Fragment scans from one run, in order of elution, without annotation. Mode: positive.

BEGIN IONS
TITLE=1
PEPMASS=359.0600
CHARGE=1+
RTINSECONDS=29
157.0433 27
185.1167 33
199.0379 36
213.0678 166
217.2193 24
227.1373 94
231.1121 33
238.0830 47
245.1221 34
256.1700 39
259.1568 22
261.1788 24
263.0649 22
268.9914 64
270.0097 54
270.9831 136
277.1297 22
285.1067 24
287.1372 32
295.2025 23
297.1427 45
298.2409 29
299.1852 67
301.2699 23
305.2805 25
313.1781 57
315.1308 146
317.2541 27
323.1463 81
324.0943 32
331.1227 62
340.2341 100
341.1721 999
342.1624 186
343.1141 22
349.9086 76
END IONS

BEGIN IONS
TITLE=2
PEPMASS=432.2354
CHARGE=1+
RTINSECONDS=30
318.9429 29
319.9691 21
320.8918 187
321.8730 35
322.8897 112
342.0649 20
343.0546 26
343.9987 61
370.1682 30
372.2528 25
386.2179 25
388.1960 63
390.2392 23
396.1907 45
397.1259 51
404.2166 30
413.4248 43
414.1901 485
415.2380 999
422.9552 86
423.8597 41
END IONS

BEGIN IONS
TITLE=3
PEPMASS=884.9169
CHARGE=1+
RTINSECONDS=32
282.7185 69
625.6994 57
754.4734 46
821.5178 46
822.4578 59
823.6023 117
824.5765 101
825.4566 46
826.6390 87
828.9401 57
830.5763 84
831.6274 46
840.4779 268
841.4496 187
848.4750 138
849.4565 113
850.7503 72
853.0200 48
854.1030 70
857.1284 58
858.9053 55
859.8888 115
861.1396 54
862.3957 92
864.4570 148
865.8603 219
866.5200 743
867.4741 999
868.4464 309
869.4882 274
870.5894 187
871.8732 111
873.5452 75
875.7352 134
876.5861 92
880.0331 134
END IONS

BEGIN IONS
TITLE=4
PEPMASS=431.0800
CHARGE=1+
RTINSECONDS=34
208.9240 44
298.2105 24
311.2253 32
318.8564 202
319.9511 23
320.8958 396
340.9890 59
342.0400 74
343.0018 319
343.9557 25
349.1690 28
359.2659 22
367.2641 23
368.1595 21
369.2061 35
371.1702 44
373.1176 22
385.2632 104
386.1568 33
387.1985 92
389.1779 21
394.3293 28
395.2278 71
403.2161 32
412.2487 166
413.1629 999
414.1213 288
414.9836 25
421.8716 137
422.8015 75
END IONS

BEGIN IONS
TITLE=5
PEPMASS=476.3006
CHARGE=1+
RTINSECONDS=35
102.9970 50
133.0850 999
152.8500 48
172.1048 44
177.1105 231
238.0478 197
253.0595 101
347.7766 41
417.9119 47
426.8786 42
441.0677 430
458.2549 164
459.2760 69
END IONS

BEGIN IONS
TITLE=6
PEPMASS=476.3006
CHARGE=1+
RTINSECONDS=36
415.2010 31
416.2333 28
417.2430 60
420.2235 117
432.2002 48
434.0972 21
440.2289 44
441.1954 76
448.0876 23
458.2502 449
459.2493 999
459.9309 53
467.0718 128
467.8766 68
END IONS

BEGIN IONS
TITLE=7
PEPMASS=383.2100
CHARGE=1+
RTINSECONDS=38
109.1434 27
155.0810 26
182.7819 33
213.1091 33
219.2514 27
223.1567 29
227.1304 32
239.1768 39
253.1715 31
254.9702 33
263.1544 34
269.1662 29
271.1794 43
281.1149 34
282.9497 56
301.1783 26
309.1410 50
321.2859 40
322.2421 30
323.2521 101
325.2123 25
327.1172 55
329.1772 30
337.2431 71
338.1629 44
339.1173 90
341.1208 48
347.1858 103
348.2180 47
355.2631 73
364.3890 116
365.1647 999
366.0966 321
367.0446 32
373.8071 59
374.7104 37
END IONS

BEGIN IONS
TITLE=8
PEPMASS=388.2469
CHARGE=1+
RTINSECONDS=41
272.7984 24
285.2813 25
326.1818 31
328.1919 67
332.1007 44
343.1254 28
344.1755 64
345.2738 31
346.1347 20
352.2258 43
353.2376 62
358.9471 24
360.1312 47
361.2774 26
365.7113 33
370.0818 544
371.1493 999
372.1189 30
378.9838 58
379.9197 49
382.7941 23
END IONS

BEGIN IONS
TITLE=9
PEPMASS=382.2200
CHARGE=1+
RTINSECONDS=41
141.1307 103
166.7985 135
190.1531 120
197.0588 393
200.8711 111
213.0531 492
214.0543 145
225.9087 95
233.7350 121
245.1190 107
278.0965 98
307.7549 115
365.1476 111
365.2115 288
382.2208 999
END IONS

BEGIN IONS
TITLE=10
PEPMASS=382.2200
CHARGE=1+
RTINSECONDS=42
184.1809 25
240.0487 32
257.1638 29
264.1217 35
267.1557 30
292.1675 26
294.1588 29
301.0692 28
306.2273 24
307.2324 25
308.1954 37
319.1451 57
321.2456 52
322.1997 94
323.1198 55
324.3570 26
326.8391 68
328.0547 23
329.1875 29
336.3219 40
337.1787 42
338.1374 105
339.2025 87
340.1065 71
345.3421 24
346.2102 58
347.0451 94
351.2316 39
353.9215 83
359.3335 27
363.2239 127
364.1956 999
365.1116 582
366.0330 45
372.8712 24
373.6697 60
END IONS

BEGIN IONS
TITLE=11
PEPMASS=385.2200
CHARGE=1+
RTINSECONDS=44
163.1388 45
174.9490 26
185.1293 36
199.1206 31
227.1557 61
247.2200 209
255.1948 47
257.2986 27
271.2253 45
273.1188 38
275.2169 26
285.2446 51
297.1736 26
303.0542 36
311.3073 34
323.2084 43
325.2500 105
326.1242 38
327.2118 54
328.7648 69
339.2006 71
340.0724 35
341.1584 114
342.2079 68
343.1871 57
349.2928 67
351.2230 27
354.7259 28
357.2455 280
358.2171 29
366.3428 104
367.2551 999
368.1800 195
369.0572 41
375.8929 46
376.8649 93
END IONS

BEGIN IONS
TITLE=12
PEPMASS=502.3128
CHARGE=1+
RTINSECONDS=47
281.0373 23
309.2084 21
341.1319 28
359.2885 26
361.2368 412
383.2989 23
389.1546 35
405.9777 22
407.1888 35
408.9965 23
415.1661 290
426.1201 25
429.2584 23
430.0588 21
441.2840 43
442.2464 66
443.2833 21
444.1289 28
446.2183 40
458.2708 65
459.3717 102
460.2385 22
461.7115 24
466.2527 87
467.1970 93
474.3263 24
479.8485 27
484.1503 622
485.2733 999
486.1419 68
493.1075 149
493.9570 86
495.0302 26
END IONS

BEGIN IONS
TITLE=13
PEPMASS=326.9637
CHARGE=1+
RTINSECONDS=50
81.0998 20
133.1125 88
175.0522 109
177.1227 23
221.0641 30
239.1540 27
250.9823 999
253.1628 63
267.1887 68
271.1349 50
281.1978 27
282.1672 28
283.1513 42
291.2111 21
296.9852 22
299.1320 29
308.1851 128
309.2005 363
END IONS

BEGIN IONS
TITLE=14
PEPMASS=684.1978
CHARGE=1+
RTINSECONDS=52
142.1321 32
149.0437 196
152.0401 35
167.0544 68
186.1658 36
221.0823 315
225.0407 220
239.0922 143
281.0483 151
285.0074 214
299.0590 139
331.9081 39
332.8744 32
337.1932 31
341.0147 537
355.0661 474
359.0250 999
400.9825 79
404.6784 39
418.9907 59
429.0851 236
456.3268 34
494.0372 48
569.3939 54
595.7712 33
END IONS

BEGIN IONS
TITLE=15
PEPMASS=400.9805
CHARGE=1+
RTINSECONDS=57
199.0571 74
201.0938 83
213.1085 65
219.0864 40
227.2134 67
247.2432 48
255.1319 49
275.2231 45
283.3517 72
299.2173 246
300.1602 415
301.1240 213
303.3270 55
311.2926 65
312.2975 45
322.9477 47
326.9084 74
329.1509 189
340.1296 67
341.2007 91
345.0538 62
347.2495 65
355.4260 117
357.1737 156
359.2496 43
363.6541 48
365.2681 131
369.2255 65
373.2038 73
379.0252 87
382.2681 84
383.1791 999
384.2355 190
386.0408 258
391.8404 102
392.7896 82
END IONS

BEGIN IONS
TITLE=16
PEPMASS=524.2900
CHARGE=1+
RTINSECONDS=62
184.1043 23
339.2827 455
419.2523 43
437.2885 34
481.3156 40
489.3658 24
506.2592 999
507.2930 260
514.7506 42
515.8135 54
516.5039 21
END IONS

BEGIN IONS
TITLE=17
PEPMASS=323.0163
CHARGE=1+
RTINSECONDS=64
98.9833 32
175.0026 11
251.0315 36
288.2828 5
295.0214 50
304.0218 163
305.0249 63
305.1702 6
323.0169 999
END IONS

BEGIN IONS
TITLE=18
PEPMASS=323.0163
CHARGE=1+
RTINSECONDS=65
142.9974 37
153.0048 27
173.1100 22
176.0319 25
189.1349 28
193.1901 26
196.0777 26
208.9738 68
210.9669 80
213.1355 31
218.1877 35
221.2230 43
223.0714 37
239.1405 50
241.1008 36
245.2448 24
247.1099 22
249.2214 55
259.1284 34
261.1689 46
262.0477 26
263.2093 111
265.1814 46
267.0622 56
277.2076 78
279.0919 59
281.0815 27
287.2368 98
287.9006 102
290.1365 28
295.2165 36
300.0639 27
304.1496 159
305.1594 999
306.0845 185
313.7466 37
END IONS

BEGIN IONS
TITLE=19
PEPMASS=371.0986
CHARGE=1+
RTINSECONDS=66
91.0567 140
149.0437 34
266.9974 54
268.9762 74
281.0496 30
285.0075 999
299.0589 46
355.0669 402
END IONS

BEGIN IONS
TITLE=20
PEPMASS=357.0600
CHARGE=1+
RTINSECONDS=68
91.0568 175
93.0537 39
268.9934 54
270.9737 69
285.0075 311
286.0078 266
287.0045 999
341.0347 31
357.0646 888
END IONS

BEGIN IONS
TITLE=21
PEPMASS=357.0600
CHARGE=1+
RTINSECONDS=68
135.0446 40
207.0398 22
266.9397 229
267.9420 238
268.9647 999
270.0803 20
271.0260 35
286.0845 21
287.0086 100
339.1349 81
340.1031 35
341.0748 96
END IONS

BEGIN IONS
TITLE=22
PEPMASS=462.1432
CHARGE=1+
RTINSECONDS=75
417.2584 23
427.1751 37
429.1290 25
444.0757 177
445.0882 999
452.6781 51
453.7310 40
END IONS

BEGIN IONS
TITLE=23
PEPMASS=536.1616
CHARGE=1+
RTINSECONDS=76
91.0567 43
149.0436 560
167.0541 176
221.0825 121
223.0618 70
225.0412 70
239.0927 53
281.0489 688
283.0279 39
299.0594 999
326.9625 45
341.0152 56
344.9734 367
359.0251 103
415.0329 135
520.9150 141
END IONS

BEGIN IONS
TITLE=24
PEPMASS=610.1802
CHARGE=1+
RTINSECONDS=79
91.0568 29
149.0440 120
167.0546 38
221.0826 262
225.0422 21
239.0929 158
268.9777 30
281.0493 119
285.0078 377
299.0594 201
344.9748 50
355.0669 999
400.9823 91
415.0316 76
418.9925 87
425.3232 40
END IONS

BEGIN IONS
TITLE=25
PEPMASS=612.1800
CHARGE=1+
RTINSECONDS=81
91.0566 85
123.8768 48
149.0433 135
178.9727 38
181.7866 43
213.9547 39
221.0823 337
222.0839 81
223.0794 115
228.2083 46
239.0930 151
281.0504 111
283.0470 95
285.0077 311
286.0068 110
287.0045 309
296.0042 43
299.0590 214
300.0630 89
301.0553 146
319.0079 48
337.2655 47
355.0664 725
356.0668 408
357.0645 999
402.9800 105
417.0357 113
420.9883 77
END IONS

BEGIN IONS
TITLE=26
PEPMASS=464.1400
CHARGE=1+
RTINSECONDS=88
97.8629 229
250.8816 251
289.0887 210
295.7938 241
307.0562 218
336.0090 247
342.3281 260
404.9362 999
END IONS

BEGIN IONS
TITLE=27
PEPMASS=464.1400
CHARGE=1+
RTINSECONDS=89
196.9398 62
198.0122 24
268.2527 20
338.2513 26
343.0909 43
351.1472 21
366.1448 33
377.4224 27
390.3407 26
404.1469 44
405.1231 68
408.1852 51
419.3926 37
420.1855 147
425.4719 60
428.1312 42
429.1359 119
429.8485 20
431.1239 24
433.9302 22
442.0414 45
446.1559 849
447.1326 999
448.1470 66
452.9447 112
454.9110 231
455.8590 55
END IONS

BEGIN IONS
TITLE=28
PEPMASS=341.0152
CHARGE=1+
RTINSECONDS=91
211.1059 38
222.1771 21
227.2302 39
235.1085 36
239.1513 21
245.2433 28
249.2207 52
253.2700 34
261.1299 22
265.2057 50
267.2489 87
269.1514 28
279.0705 51
280.2495 29
281.1396 52
284.2081 44
285.2332 122
295.1963 51
297.0319 76
298.1426 37
305.2904 63
306.2281 30
311.0503 25
313.1677 52
322.1854 171
323.1097 999
324.1764 92
325.0389 145
326.0081 177
331.2054 40
331.9939 43
END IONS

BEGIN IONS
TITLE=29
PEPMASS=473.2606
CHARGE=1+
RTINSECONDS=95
129.0327 56
261.0925 52
269.1120 45
279.2361 47
314.7820 75
340.0405 69
347.2635 71
375.2390 103
382.8907 66
384.1991 88
391.9469 49
399.3109 54
400.2710 83
402.1315 82
411.1880 47
413.0831 404
416.2904 154
417.2289 194
419.7242 63
421.4320 291
427.1375 53
428.5134 92
429.2549 241
430.0544 145
431.1380 210
437.2350 67
438.2182 70
439.0688 49
445.2568 94
453.2331 62
455.2387 999
456.2234 567
457.3485 57
458.3701 67
464.2430 411
464.9288 140
END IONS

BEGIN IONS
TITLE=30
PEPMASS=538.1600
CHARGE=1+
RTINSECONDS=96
281.0172 80
282.0107 32
283.0004 94
339.3844 26
353.2887 31
433.3019 35
505.1318 343
519.4486 50
520.2280 203
521.1600 999
522.0191 37
529.6297 37
END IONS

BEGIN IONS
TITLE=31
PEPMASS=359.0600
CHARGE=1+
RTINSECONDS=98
135.9681 44
213.1298 71
224.0043 196
227.1313 30
238.0849 443
249.1244 46
251.1810 67
256.3038 78
258.1475 28
261.8723 42
263.2083 36
266.8233 61
267.9793 75
268.9853 355
270.0391 122
270.9375 874
271.8653 33
273.2219 45
275.1083 38
277.1042 44
285.2723 29
289.1407 44
297.1068 67
299.3034 68
301.8631 45
303.0654 48
312.9805 43
314.1034 34
315.2779 59
323.2468 38
327.0867 51
331.0783 31
341.0444 999
342.0692 215
343.0992 47
350.7830 47
END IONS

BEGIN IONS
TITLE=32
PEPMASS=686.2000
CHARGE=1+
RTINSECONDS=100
221.0851 26
282.0715 28
283.2491 34
309.3607 64
341.1202 66
342.0845 57
342.9316 106
355.0766 115
356.1403 81
357.0186 98
413.3348 26
429.1213 454
430.0849 290
431.0817 999
445.2164 25
447.2083 65
487.4171 44
493.3708 27
501.3778 48
585.4602 32
588.4512 117
599.3594 25
624.3979 29
628.8418 30
642.2731 39
644.0164 26
651.3924 25
653.2524 66
660.0640 90
667.6756 27
668.3077 313
669.3403 154
672.1264 26
673.1464 39
674.5258 492
676.3099 112
END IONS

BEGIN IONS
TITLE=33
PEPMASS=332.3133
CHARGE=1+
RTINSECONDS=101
108.0725 109
118.1561 49
122.0911 270
189.1165 42
199.7876 52
223.0575 41
243.1599 51
252.8969 106
254.1305 180
254.9395 299
256.0887 73
258.0638 93
259.0361 50
269.1322 51
271.0964 47
272.0196 40
273.2991 81
274.9590 67
276.0620 100
284.3379 239
285.2441 49
286.3285 40
287.1991 55
288.0764 128
289.1653 164
290.1584 393
291.0452 41
296.3107 123
297.1042 75
304.0698 83
313.1754 45
314.1495 999
315.0862 640
315.7448 100
317.7440 52
323.2985 53
END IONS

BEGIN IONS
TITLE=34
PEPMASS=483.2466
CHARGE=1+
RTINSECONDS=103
125.0060 33
143.0292 25
171.0455 43
199.0725 58
227.1697 140
251.1946 24
297.3430 25
313.0447 27
329.2026 27
365.1511 32
367.8087 27
383.6509 26
385.2540 34
413.3666 35
415.2185 680
419.2677 36
421.2697 45
422.4608 25
423.1801 57
427.2947 29
437.2184 63
439.1371 50
439.9805 61
441.2827 30
447.0118 41
448.0813 52
449.8968 24
452.6879 71
455.4818 34
460.9010 38
464.1761 24
465.1320 999
466.1541 322
467.2444 45
472.4145 30
474.1642 123
END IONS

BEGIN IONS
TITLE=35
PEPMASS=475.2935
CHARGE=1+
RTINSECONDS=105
363.1860 109
415.1857 61
416.2048 240
419.2329 999
457.2081 149
458.2160 63
459.1085 26
460.2098 24
466.0707 32
END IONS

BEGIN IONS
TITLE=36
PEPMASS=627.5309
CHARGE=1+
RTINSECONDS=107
203.1135 36
243.8677 20
269.2163 88
297.1373 25
307.1783 22
310.3008 33
325.2135 24
341.2540 999
371.3084 26
442.4257 56
463.3798 21
507.3322 26
529.4817 30
554.4402 25
556.3060 21
567.3104 21
583.4477 48
584.3694 29
586.1395 22
592.3612 33
605.0690 20
606.0139 24
609.2921 279
610.2845 197
611.3040 26
615.7123 246
618.0551 37
618.7695 32
619.3831 30
END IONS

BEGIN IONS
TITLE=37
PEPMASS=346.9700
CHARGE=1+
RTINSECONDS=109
100.0964 21
103.0613 29
108.0436 999
108.9235 24
109.0469 49
254.0434 73
269.9763 59
311.0414 50
329.0486 314
342.9865 23
END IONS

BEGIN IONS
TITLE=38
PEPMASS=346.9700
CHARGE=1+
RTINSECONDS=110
108.0925 94
133.1246 30
181.1104 21
189.1728 21
203.0750 40
217.1705 25
239.0967 36
240.0957 37
247.1477 43
263.2478 21
275.0220 25
275.8509 28
285.2100 22
286.1061 45
287.1305 38
291.0900 42
301.2082 54
303.1959 167
311.1724 43
319.1844 59
329.0379 999
330.1847 71
331.0515 31
332.7292 43
338.7164 34
END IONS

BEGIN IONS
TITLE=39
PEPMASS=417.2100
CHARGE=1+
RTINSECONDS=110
109.1019 26
119.0846 999
120.0878 621
121.0911 164
279.9649 26
310.2419 30
346.9688 81
384.9674 30
389.3305 28
END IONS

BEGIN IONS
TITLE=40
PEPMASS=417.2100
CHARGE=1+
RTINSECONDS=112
119.0489 602
119.9850 499
121.0463 100
127.0800 40
129.0734 45
135.1226 48
207.2056 35
269.2081 39
272.1014 33
279.1016 112
295.1277 81
296.0457 164
297.1751 210
301.1341 38
323.1351 33
328.9792 98
339.1089 44
343.2000 69
344.9894 37
346.7164 35
355.0675 37
356.2016 34
357.2534 67
358.1624 45
371.1475 63
373.1240 126
375.1805 39
381.2725 108
386.4088 35
389.0954 36
399.1689 999
400.1133 320
400.9293 206
401.7688 38
407.9047 113
408.8764 147
END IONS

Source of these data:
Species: Homo sapiens
Instrument: LTQ Orbitrap Velos
Preparation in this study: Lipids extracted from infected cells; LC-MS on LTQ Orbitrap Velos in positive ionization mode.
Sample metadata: method: lipidomics, positive ionization, LTQ Orbitrap Velos; dose: MOI 5; time: 36 h post-infection; treatment: icSARS-CoV delta ORF6 mutant infection; material: cells; strain: 2B4
Title: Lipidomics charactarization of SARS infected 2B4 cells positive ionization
